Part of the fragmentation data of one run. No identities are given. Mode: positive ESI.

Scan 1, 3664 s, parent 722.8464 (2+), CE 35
m/z 411.3671  29, 444.1329  39, 469.6188  44, 506.6027  14, 559.5285  13, 581.5501  20, 660.5475  27, 665.3254  26, 668.2177  74, 680.8250  71, 685.8014  15, 699.9532  83, 703.8516  18, 705.1207  13, 714.7562  47, 909.3210  100, 1010.8414  18, 1079.3400  55

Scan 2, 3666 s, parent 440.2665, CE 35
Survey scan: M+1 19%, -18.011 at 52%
m/z 159.0803  19, 199.2059  40, 201.1546  20, 211.9537  28, 250.1585  20, 267.2141  16, 361.0739  19, 369.0051  27, 380.2957  22, 385.8308  26, 387.1579  59, 391.3022  90, 403.4265  26, 404.8946  33, 408.4724  25, 409.3938  18, 422.2340  100, 423.0525  55

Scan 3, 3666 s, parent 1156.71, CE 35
m/z 680.8556  39, 841.6798  13, 972.0294  100, 1120.0002  17

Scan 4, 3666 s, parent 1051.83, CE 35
m/z 600.0115  12, 961.0972  49, 1010.0007  100

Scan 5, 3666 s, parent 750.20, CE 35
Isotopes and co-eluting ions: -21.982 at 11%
m/z 222.0784  62, 591.5740  46, 595.3891  23, 695.1118  95, 695.9562  85, 697.6234  61, 731.8369  80, 732.8497  100

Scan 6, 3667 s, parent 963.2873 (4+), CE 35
m/z 900.7396  23, 905.8297  12, 919.6983  28, 934.4171  26, 985.3056  11, 1029.4526  14, 1037.2622  14, 1137.7461  42, 1207.5221  22, 1208.2598  11, 1897.4495  100, 1923.0017  15, 1938.9855  12, 1957.5729  18, 1963.4960  34, 1983.6565  13, 1993.4812  13, 1995.9742  62

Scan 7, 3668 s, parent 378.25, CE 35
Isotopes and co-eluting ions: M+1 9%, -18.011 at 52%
m/z 108.9192  37, 112.8880  22, 124.8532  22, 136.9220  24, 163.1295  13, 194.9863  33, 197.1294  13, 212.8611  13, 215.9957  25, 243.2688  13, 257.1148  28, 289.2133  29, 293.3035  18, 295.0068  22, 313.1214  17, 333.3361  20, 342.7475  100, 361.3651  59

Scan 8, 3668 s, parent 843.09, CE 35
m/z 531.9727  8, 548.9086  14, 620.5064  7, 711.2488  100, 764.8035  28, 824.2984  40, 831.4643  54

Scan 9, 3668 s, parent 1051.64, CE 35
m/z 423.8348  100, 532.9713  54, 656.3693  28, 733.9226  41, 777.0044  16, 900.7909  74

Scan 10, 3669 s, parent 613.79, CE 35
m/z 223.2550  30, 308.9066  35, 313.1755  16, 327.3568  39, 382.4298  44, 484.8979  48, 497.6821  18, 525.9681  19, 531.2013  34, 541.8503  24, 555.2059  46, 558.8431  35, 567.9207  17, 568.6661  37, 573.9308  38, 584.2650  18, 595.1305  27, 600.7925  100

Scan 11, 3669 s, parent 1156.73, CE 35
m/z 465.9650  66, 799.6196  26, 833.0780  9, 957.1208  11, 1084.4806  100, 1129.4153  65, 1131.7542  31

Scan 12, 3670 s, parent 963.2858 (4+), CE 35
m/z 905.7424  39, 919.4915  22, 933.8340  48, 1037.1313  23, 1137.3217  27, 1207.2529  47, 1378.2252  24, 1910.8998  33, 1919.9109  23, 1929.0524  100, 1934.7948  56, 1943.8156  40, 1951.6542  60, 1964.5887  40, 1967.0953  20, 1979.2201  29, 1989.6091  20, 1990.8414  21

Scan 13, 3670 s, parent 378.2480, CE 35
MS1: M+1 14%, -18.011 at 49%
m/z 120.9449  35, 130.9109  41, 139.0056  38, 144.8909  34, 147.1761  27, 202.9583  21, 207.1611  35, 211.1483  25, 217.0754  30, 273.2655  25, 289.2540  31, 303.2477  21, 311.0795  56, 329.1273  32, 332.1118  37, 337.3268  30, 343.3224  31, 361.2390  100

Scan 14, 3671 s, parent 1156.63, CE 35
m/z 487.3140  41, 505.4146  65, 511.8870  13, 744.8163  22, 770.6470  43, 1059.8120  83, 1060.9832  44, 1072.5856  78, 1120.0084  23, 1148.4131  100

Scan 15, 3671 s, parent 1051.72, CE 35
m/z 644.2817  8, 818.3284  100, 858.9971  11, 921.6008  45, 941.4126  64, 986.8256  23, 1033.0811  17

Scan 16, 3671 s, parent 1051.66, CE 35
m/z 582.3401  38, 638.7963  14, 842.3641  25, 852.4069  24, 932.2986  19, 984.7240  100

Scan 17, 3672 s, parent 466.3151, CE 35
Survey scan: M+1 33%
m/z 355.0843  3, 373.3313  3, 412.3155  10, 430.3592  68, 448.1648  100

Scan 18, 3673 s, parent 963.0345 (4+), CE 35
m/z 934.0613  15, 1137.2455  12, 1195.6768  3, 1207.2596  9, 1349.7645  4, 1378.4624  5, 1880.7839  4, 1925.7889  9, 1946.1971  5, 1963.3187  5, 1975.4423  15, 1976.8793  3, 1981.2175  6, 1991.2820  4, 1994.0350  4, 1995.0389  100, 1997.6737  4, 1998.4852  14

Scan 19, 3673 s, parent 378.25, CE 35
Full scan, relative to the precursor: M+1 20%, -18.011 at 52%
m/z 122.8988  17, 133.1249  10, 138.8754  14, 144.9107  24, 151.0448  13, 155.0963  12, 157.0686  14, 179.0992  8, 203.1708  12, 217.1593  13, 233.0411  8, 272.9567  11, 288.8781  13, 324.8843  8, 328.9460  49, 342.9628  91, 359.9496  68, 361.0287  100

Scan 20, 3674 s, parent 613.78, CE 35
m/z 277.2194  35, 341.0933  32, 370.9587  21, 383.4155  71, 395.1480  23, 398.4910  18, 409.4748  58, 435.3973  27, 455.3068  33, 470.1526  46, 474.7429  20, 505.2906  44, 522.5226  70, 554.9534  19, 567.3093  69, 595.3671  100, 596.7349  32, 613.7847  25

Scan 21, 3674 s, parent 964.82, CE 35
m/z 609.5948  8, 639.7877  9, 711.8976  14, 731.6027  8, 743.8391  11, 749.7225  10, 769.1644  9, 798.6313  17, 867.8286  13, 882.9075  21, 891.9279  11, 901.0431  90, 906.6743  10, 920.5257  49, 934.6337  100, 940.9715  13, 943.0446  19, 949.5866  17

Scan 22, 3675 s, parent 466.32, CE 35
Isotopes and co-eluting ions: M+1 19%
m/z 355.3351  4, 373.2996  5, 399.3324  2, 407.3513  4, 412.2704  25, 427.1215  3, 430.3831  65, 448.2240  100

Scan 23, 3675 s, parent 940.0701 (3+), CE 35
m/z 501.9564  13, 704.1132  42, 880.0651  27, 886.1244  66, 1196.6421  10, 1227.2888  51, 1299.6064  24, 1308.2714  42, 1406.6176  10, 1743.0144  36, 1904.0710  28, 1970.5822  19, 1971.4539  24, 1973.6871  18, 1977.0841  10, 1989.9441  13, 1996.7164  100, 1998.0077  54

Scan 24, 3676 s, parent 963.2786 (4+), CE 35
m/z 905.6549  13, 919.3300  15, 934.1766  20, 1137.1714  17, 1207.1377  54, 1873.5217  12, 1913.3483  11, 1926.0481  14, 1960.6554  24, 1970.3512  100, 1971.3517  22, 1972.6342  59, 1980.2284  13, 1980.8346  17, 1982.4623  42, 1989.3885  24, 1990.5646  14, 1994.3385  19

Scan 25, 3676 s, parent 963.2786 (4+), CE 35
m/z 933.8741  32, 1036.9446  39, 1207.0537  32, 1883.0988  35, 1926.6488  30, 1942.7850  78, 1945.4044  64, 1955.4579  100, 1957.6072  82, 1961.8982  44, 1963.0300  28, 1964.5844  30, 1970.3187  35, 1976.9496  39, 1982.5275  31, 1993.3102  70, 1995.0496  44, 1999.7328  54

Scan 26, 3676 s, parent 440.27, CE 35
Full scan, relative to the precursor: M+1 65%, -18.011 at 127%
m/z 150.9987  4, 183.0705  8, 187.0093  7, 251.1178  15, 253.2087  3, 257.1292  6, 285.0775  5, 295.2773  11, 350.3472  2, 352.4038  9, 353.4358  18, 354.9698  5, 387.1176  61, 390.7941  7, 404.8851  21, 422.0863  100, 423.2133  2, 431.4798  17

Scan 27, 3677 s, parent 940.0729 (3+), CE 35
m/z 622.9573  52, 886.1125  89, 926.9302  47, 1227.1301  95, 1870.1116  61, 1921.2440  44, 1935.3274  65, 1939.5471  51, 1952.0964  61, 1963.7147  87, 1973.8870  56, 1976.0809  44, 1986.5013  40, 1988.1661  100, 1989.7233  49, 1991.1168  43, 1992.2950  91, 1997.8724  54

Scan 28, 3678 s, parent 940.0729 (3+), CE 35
m/z 703.9662  32, 880.3776  15, 886.1304  40, 988.8063  17, 1028.3386  16, 1227.2164  67, 1875.2662  16, 1913.1349  21, 1937.8505  100, 1950.5359  16, 1962.3621  43, 1976.1515  17, 1985.4441  16, 1986.5765  44, 1988.7175  18, 1991.3282  99, 1992.3962  33, 1998.5292  46

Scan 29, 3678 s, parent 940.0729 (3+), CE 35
m/z 703.7529  33, 704.5738  16, 872.6243  14, 880.3143  31, 886.4194  100, 1028.8420  15, 1218.1589  17, 1227.3701  43, 1308.3591  36, 1900.2312  43, 1931.7883  57, 1951.2279  14, 1955.4452  55, 1956.2369  26, 1966.4418  53, 1979.5198  22, 1995.4703  23, 1997.5560  17

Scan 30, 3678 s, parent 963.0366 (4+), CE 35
m/z 919.3000  26, 937.6271  12, 1131.2532  11, 1207.2163  27, 1862.0541  13, 1906.9783  11, 1930.6276  10, 1954.9052  17, 1960.2444  11, 1968.1180  12, 1973.7028  16, 1978.6173  17, 1983.2024  10, 1985.3962  11, 1992.7096  32, 1993.3488  20, 1994.4192  21, 1996.6139  100

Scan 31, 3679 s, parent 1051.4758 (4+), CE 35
m/z 1834.4310  11, 1910.2443  9, 1936.1917  18, 1941.9445  4, 1957.1500  5, 1960.0033  3, 1962.6361  13, 1973.8866  8, 1974.9232  14, 1984.5497  5, 1985.5802  4, 1988.1337  11, 1990.7877  100, 1992.9352  10, 1993.6954  3, 1994.4208  5, 1997.5951  4, 1998.6735  8

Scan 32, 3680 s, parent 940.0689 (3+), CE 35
m/z 622.9868  15, 704.1616  11, 886.4177  54, 1227.3530  57, 1250.5085  12, 1308.2489  23, 1807.2723  14, 1940.7560  10, 1950.1620  9, 1961.3909  34, 1963.5548  22, 1964.8331  10, 1973.3221  12, 1975.5730  21, 1993.2352  14, 1994.5452  72, 1995.9186  100, 1997.7091  8

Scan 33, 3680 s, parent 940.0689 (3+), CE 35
m/z 623.1407  20, 703.8605  44, 880.1127  64, 886.1517  100, 887.0095  16, 1218.0703  24, 1227.3096  42, 1308.4333  42, 1893.3639  19, 1909.8083  40, 1936.7521  22, 1940.5355  16, 1952.3337  19, 1970.6355  67, 1972.9918  80, 1983.6901  22, 1996.0057  68, 1998.2631  30

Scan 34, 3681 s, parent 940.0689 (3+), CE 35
m/z 1227.0723  20, 1250.5544  15, 1277.6068  17, 1870.7284  41, 1874.2650  23, 1884.4537  29, 1925.2328  16, 1935.5629  23, 1954.2640  17, 1964.4564  28, 1966.1824  18, 1972.6219  14, 1976.8650  21, 1981.5402  99, 1983.9020  17, 1985.2864  17, 1986.0062  19, 1996.2902  100

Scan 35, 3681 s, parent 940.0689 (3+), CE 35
m/z 704.0841  29, 886.5689  43, 1227.7212  34, 1308.7345  15, 1941.1090  19, 1942.6127  15, 1947.8723  18, 1949.2644  25, 1965.6749  50, 1967.6036  40, 1981.4049  79, 1986.0516  29, 1987.1023  100, 1990.5670  28, 1991.7169  22, 1993.3761  50, 1995.3898  25, 1997.4039  51

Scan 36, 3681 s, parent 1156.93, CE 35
m/z 531.9343  26, 750.3436  100, 848.9393  11, 953.3193  11, 1079.2177  32

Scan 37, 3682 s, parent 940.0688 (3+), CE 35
m/z 622.8408  15, 703.9459  39, 704.8074  8, 880.2016  24, 886.3350  100, 1008.3754  8, 1227.3300  53, 1250.4769  8, 1308.2631  33, 1309.2861  15, 1887.3473  9, 1946.9221  9, 1974.9608  12, 1982.8549  19, 1985.7468  23, 1988.4164  7, 1991.9606  9, 1996.2698  11

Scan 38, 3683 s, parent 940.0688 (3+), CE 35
m/z 880.2746  27, 886.1356  46, 1028.6320  16, 1227.1244  22, 1308.2289  36, 1817.1222  89, 1963.6539  62, 1965.3459  23, 1968.4174  17, 1970.5221  100, 1974.5540  70, 1976.6136  20, 1981.7123  21, 1983.6288  37, 1988.4802  62, 1991.7157  32, 1992.4255  45, 1994.6962  23

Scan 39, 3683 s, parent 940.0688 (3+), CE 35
m/z 493.0108  7, 703.9221  23, 704.8916  14, 880.6402  18, 886.6836  100, 888.0460  8, 1029.3164  11, 1227.7390  47, 1228.5978  7, 1250.3849  6, 1308.7606  20, 1309.7421  7, 1924.9227  62, 1926.1681  8, 1968.8705  24, 1971.0045  34, 1972.0403  6, 1981.7013  28

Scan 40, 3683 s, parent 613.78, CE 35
m/z 338.9595  20, 361.1650  26, 374.0810  22, 408.4022  54, 418.4107  20, 441.4384  21, 515.1996  17, 526.2556  45, 551.8278  50, 553.7618  31, 555.3687  47, 567.9792  22, 569.5219  46, 582.0552  22, 587.4445  53, 595.4025  100, 596.2599  21, 597.7369  69

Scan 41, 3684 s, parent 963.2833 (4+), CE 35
m/z 865.3708  10, 1037.0997  10, 1137.2681  22, 1195.5513  13, 1207.2090  32, 1922.6974  17, 1945.3820  10, 1951.3378  52, 1954.2833  45, 1963.2657  18, 1967.0558  13, 1973.5085  21, 1974.1339  19, 1977.3698  14, 1980.8734  24, 1988.4503  17, 1990.8744  86, 1992.6207  100

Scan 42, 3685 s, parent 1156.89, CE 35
m/z 626.2919  17, 682.7402  17, 742.7162  17, 874.3790  13, 887.1583  9, 898.2994  14, 1041.3511  44, 1055.8276  27, 1127.6182  100

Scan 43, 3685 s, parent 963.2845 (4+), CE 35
m/z 905.7005  18, 919.2805  19, 934.1577  70, 1036.8651  20, 1131.6222  18, 1137.4674  19, 1207.0911  18, 1350.0103  14, 1378.6588  13, 1934.2096  35, 1940.3815  17, 1943.8492  22, 1956.8348  19, 1958.1990  61, 1974.2831  62, 1983.3097  100, 1984.1752  99, 1998.7253  21

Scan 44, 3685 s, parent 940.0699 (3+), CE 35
m/z 703.9304  17, 880.5979  14, 886.5267  27, 887.2148  7, 1227.5137  19, 1228.3658  13, 1308.7755  25, 1885.5969  5, 1934.6615  14, 1935.8269  9, 1942.6700  7, 1953.1993  52, 1965.1708  15, 1983.8811  31, 1984.7948  10, 1990.3196  100, 1997.1783  9, 1999.0131  14

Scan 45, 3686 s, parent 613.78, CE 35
m/z 267.2086  49, 277.1136  19, 293.2422  40, 303.2163  23, 336.6785  19, 351.7659  77, 355.0505  27, 366.8958  100, 408.4764  23, 411.2366  46, 413.0262  51, 516.9946  98, 525.9520  17, 542.1678  59, 543.4478  73, 553.7427  31, 559.1241  36, 570.0807  17

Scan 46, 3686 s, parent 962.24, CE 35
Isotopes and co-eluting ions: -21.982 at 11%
m/z 590.9574  25, 620.4573  6, 633.3386  15, 661.2844  11, 845.7571  38, 892.2939  9, 926.2011  22, 945.7346  22, 947.3314  100

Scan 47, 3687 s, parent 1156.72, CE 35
m/z 988.5577  65, 1069.9728  75, 1099.1818  76, 1101.2145  100, 1139.3033  42

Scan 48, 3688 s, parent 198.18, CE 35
m/z 80.9919  18, 82.9600  74, 86.0258  29, 93.0598  61, 94.9160  50, 96.9409  100, 100.0157  34, 107.0623  61, 113.9924  45, 121.0361  44, 125.1051  26, 127.9154  37, 135.0593  16, 142.1203  25, 152.0679  24, 156.0805  18, 163.0856  20, 180.0356  58

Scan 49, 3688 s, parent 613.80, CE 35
m/z 223.0961  47, 293.2174  24, 338.3184  47, 382.7693  21, 396.4290  45, 397.1735  38, 406.7406  44, 429.3211  15, 445.1492  21, 480.2856  36, 516.4996  42, 522.9586  29, 525.2426  36, 546.3844  22, 565.7318  100, 566.7762  43, 595.1735  80, 596.4781  17

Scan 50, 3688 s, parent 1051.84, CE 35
m/z 742.2455  29, 767.9906  27, 916.0253  5, 947.9366  19, 964.7329  100, 976.2708  24, 1005.3596  78

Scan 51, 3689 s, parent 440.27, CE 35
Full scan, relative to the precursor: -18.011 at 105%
m/z 199.0405  9, 209.0596  16, 210.1764  17, 255.1110  26, 286.3420  30, 303.3468  8, 312.3447  42, 376.2022  13, 386.1382  12, 387.6752  8, 391.3700  35, 393.8760  41, 405.3591  17, 419.4675  58, 421.9799  100, 423.4684  48, 431.4028  54, 432.3747  49

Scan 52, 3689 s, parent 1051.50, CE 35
m/z 402.8734  35, 813.5864  100

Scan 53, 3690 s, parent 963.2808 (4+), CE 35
m/z 906.0657  8, 919.7444  8, 934.2559  18, 1138.0615  9, 1207.5569  23, 1245.0505  8, 1824.8430  7, 1901.4265  51, 1910.4109  11, 1916.7756  8, 1949.3978  16, 1961.3409  92, 1965.5831  7, 1967.0597  100, 1984.0670  22, 1987.4977  9, 1997.0338  13, 1997.8689  51

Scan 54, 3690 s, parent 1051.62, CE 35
m/z 743.9441  14, 978.6774  19, 990.9526  13, 1033.0989  100, 1043.0537  7

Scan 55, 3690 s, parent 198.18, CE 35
m/z 68.9018  55, 81.0455  32, 86.1128  19, 95.0278  34, 96.9286  97, 100.0382  67, 106.9986  83, 108.9492  64, 110.8953  36, 121.0098  100, 123.9644  31, 124.9894  29, 128.1524  43, 138.0025  21, 153.9396  20, 156.1931  25, 180.2270  54, 181.1608  19

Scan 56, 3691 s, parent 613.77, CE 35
m/z 268.2660  39, 311.0188  50, 316.2637  29, 329.2667  29, 421.1595  48, 450.1899  24, 457.2560  37, 460.1971  72, 479.3111  40, 494.2834  28, 518.1623  47, 524.1215  100, 568.2156  66, 577.4332  68, 585.6805  45, 595.3972  60, 596.3430  57, 597.4120  23

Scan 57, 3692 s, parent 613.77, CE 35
m/z 203.1363  20, 211.2477  14, 269.1802  31, 275.1400  14, 276.1200  13, 293.9660  17, 324.0634  19, 354.8558  14, 442.3632  32, 460.7169  52, 513.4610  20, 523.2363  20, 540.1807  20, 564.9161  24, 567.0502  27, 568.2725  24, 595.1127  80, 596.4297  100

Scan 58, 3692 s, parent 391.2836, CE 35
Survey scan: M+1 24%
m/z 149.1070  88, 149.9296  55, 153.0486  14, 154.9977  16, 163.0788  17, 166.8754  58, 173.0697  15, 207.2463  24, 260.9162  59, 280.1831  40, 302.9672  21, 320.1257  14, 342.8825  48, 343.7400  22, 357.1876  32, 361.1471  17, 374.3174  100, 375.2466  32

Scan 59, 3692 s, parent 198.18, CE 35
m/z 66.9381  19, 72.0071  23, 78.9482  12, 80.8986  16, 82.8965  68, 93.0221  39, 95.0707  26, 97.0280  100, 107.0306  40, 109.9538  26, 110.9773  37, 114.0332  15, 121.1280  41, 123.1143  13, 127.9639  47, 162.9820  20, 180.0822  44, 181.1787  12

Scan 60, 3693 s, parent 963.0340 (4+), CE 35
m/z 905.9094  8, 919.2346  11, 920.1109  7, 934.0905  11, 946.6108  8, 984.7530  8, 1099.9448  8, 1137.1556  19, 1137.8784  7, 1207.5171  21, 1926.4723  11, 1940.6339  8, 1952.0619  11, 1978.5486  7, 1985.4928  7, 1986.9608  9, 1996.1747  100, 1999.6204  24

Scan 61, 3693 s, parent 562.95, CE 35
m/z 219.2168  69, 255.0863  61, 272.9670  42, 273.9573  93, 321.2127  75, 397.3130  100, 454.4208  45, 460.1218  49, 465.3465  65, 477.2081  48, 482.4387  38, 483.0470  84, 509.1931  54, 513.0428  54, 527.2957  72, 530.8840  73, 544.5663  65, 545.3793  43

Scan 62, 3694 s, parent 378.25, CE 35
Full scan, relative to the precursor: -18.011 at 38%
m/z 119.0641  9, 130.9712  9, 160.9614  8, 163.0587  8, 198.9167  15, 203.1033  10, 209.2062  8, 224.1089  11, 229.0421  12, 233.1309  7, 288.7136  22, 291.3307  13, 314.3756  7, 322.2371  7, 342.0653  10, 342.6785  44, 360.1948  100, 361.1659  79

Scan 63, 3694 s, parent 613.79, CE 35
m/z 223.0717  14, 307.2250  28, 396.7484  12, 405.1900  15, 467.1992  100, 470.2323  44, 516.8087  15, 554.1517  37, 555.5278  61, 566.9883  67, 595.4442  22, 596.4745  52

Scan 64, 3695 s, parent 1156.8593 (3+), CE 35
m/z 1122.7126  11, 1254.0088  9, 1876.0612  13, 1882.4679  8, 1918.6613  8, 1925.8678  8, 1927.3693  12, 1935.2786  11, 1955.5170  19, 1964.7548  12, 1977.6052  7, 1979.0822  23, 1983.1224  34, 1984.4988  7, 1985.8054  24, 1992.9382  23, 1996.6776  100, 1999.2775  15

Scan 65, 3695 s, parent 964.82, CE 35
m/z 433.3764  33, 441.5007  12, 514.2839  12, 536.3774  20, 633.0207  24, 656.3605  12, 732.0249  14, 750.7415  13, 806.1356  11, 834.3188  12, 864.4150  20, 866.7758  11, 895.5443  25, 901.5211  42, 915.8649  12, 920.0958  25, 920.7949  100, 934.9595  44

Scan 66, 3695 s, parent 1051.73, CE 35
m/z 456.1874  22, 735.3893  100, 751.9929  26

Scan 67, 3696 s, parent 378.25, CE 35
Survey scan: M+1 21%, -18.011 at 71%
m/z 126.9235  9, 138.9561  8, 147.0820  29, 191.1845  9, 216.7746  25, 249.1641  5, 277.2276  19, 288.8024  16, 291.2841  16, 329.1924  14, 332.7571  10, 337.2233  17, 342.6551  25, 343.2712  13, 356.0583  26, 360.2241  100, 361.1378  69, 363.3314  8

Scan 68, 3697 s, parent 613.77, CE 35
m/z 285.3384  54, 295.1332  16, 311.2151  17, 352.2455  16, 412.2930  24, 465.8071  17, 469.5295  16, 472.4714  69, 483.5432  25, 500.1080  22, 509.6884  27, 550.6166  16, 567.1844  49, 569.2442  82, 577.6917  38, 595.6497  37, 601.1496  100, 602.2289  28

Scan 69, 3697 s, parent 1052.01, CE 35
m/z 840.5677  77, 927.7238  77, 954.9291  100

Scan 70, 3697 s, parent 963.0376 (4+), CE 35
m/z 900.3187  96, 919.3056  59, 933.9365  75, 1094.9878  20, 1137.4762  43, 1207.1189  71, 1891.4534  27, 1898.5568  24, 1913.7069  76, 1927.7826  47, 1941.5719  83, 1953.0228  30, 1960.1049  64, 1963.0502  27, 1981.8367  100, 1984.8412  27, 1997.2955  63, 1998.7551  94

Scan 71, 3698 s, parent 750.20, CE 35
m/z 389.1044  49, 395.1082  38, 416.0906  12, 490.0168  14, 554.3087  25, 601.3235  59, 614.7410  19, 619.2750  10, 627.1489  17, 662.4992  32, 669.4482  27, 705.9691  12, 713.9901  42, 721.1041  29, 736.4606  100

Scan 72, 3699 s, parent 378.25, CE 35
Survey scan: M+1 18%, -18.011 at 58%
m/z 122.9279  20, 141.0321  20, 149.1301  19, 165.1393  16, 168.9834  33, 185.0691  13, 254.8099  14, 273.1301  16, 288.7249  20, 301.8162  15, 306.0706  19, 329.0383  20, 342.2755  19, 343.0798  98, 350.1773  32, 355.9387  15, 360.1644  74, 361.1234  100

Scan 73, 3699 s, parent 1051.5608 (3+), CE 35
m/z 1298.8633  9, 1839.5170  8, 1895.3688  29, 1912.8337  11, 1921.8768  11, 1924.9645  14, 1954.5624  19, 1958.7462  84, 1960.9696  13, 1972.0409  100, 1978.4856  35, 1981.5959  16, 1982.7693  10, 1989.2122  27, 1996.5358  10, 1997.6722  12, 1998.7054  32, 1999.6521  10

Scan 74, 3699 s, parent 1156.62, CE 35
m/z 609.4917  19, 842.9026  100, 1088.9993  51

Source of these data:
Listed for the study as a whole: food metagenome, blank sample
Mass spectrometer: LTQ-FT (Thermo Fisher Scientific)
Sample: food: Yogurt; organism: food metagenome
Dataset: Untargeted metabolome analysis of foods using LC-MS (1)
